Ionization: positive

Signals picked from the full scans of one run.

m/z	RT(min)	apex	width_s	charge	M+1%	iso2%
504.438	16.19	8.4e1	5	-	-	-
436.383	16.19	8.1e1	8	-	-	-
434.372	16.19	5.2e1	6	-	-	-
679.450	16.19	5.1e1	6	-	-	-
355.295	16.19	5.0e1	7	-	-	-
378.307	16.19	3.8e1	4	-	-	-
745.589	16.19	3.8e1	8	-	-	-
618.587	16.20	1.3e2	18	-	-	-
577.541	16.20	1.2e2	16	-	-	-
506.458	16.20	1.1e2	21	-	-	-
627.536	16.20	6.3e1	7	-	-	-
251.194	16.20	5.6e1	7	-	-	-
393.318	16.20	5.6e1	14	-	-	-
661.495	16.20	5.3e1	8	-	-	-
714.570	16.20	4.5e1	4	-	-	-
402.289	16.20	4.4e1	14	-	-	-
268.229	16.21	1.1e2	6	-	-	-
480.436	16.21	1.1e2	8	-	-	-
605.579	16.21	9.7e1	7	-	-	-
505.446	16.21	9.3e1	9	-	-	-
646.615	16.21	9.1e1	6	-	-	-
313.237	16.21	7.4e1	19	-	-	-
446.345	16.21	6.1e1	7	-	-	-
412.377	16.21	5.1e1	6	-	-	-
791.597	16.21	4.1e1	4	-	-	-
527.534	16.21	3.9e1	4	-	-	-
492.442	16.22	9.8e1	9	-	-	-
612.519	16.22	9.8e1	4	-	-	-
495.454	16.22	9.6e1	12	-	-	-
527.428	16.22	9.3e1	6	-	-	-
488.402	16.22	6.8e1	7	-	-	-
385.283	16.22	5.3e1	4	-	-	-
301.288	16.22	5.3e1	5	-	-	-
352.313	16.22	5.2e1	3	-	-	-
353.294	16.22	5.2e1	9	-	-	-
382.329	16.22	4.0e1	4	-	-	-
535.489	16.23	1.1e2	15	-	-	-
338.338	16.23	1.0e2	7	-	-	-
598.524	16.23	9.9e1	4	-	-	-
425.367	16.23	8.9e1	6	-	-	-
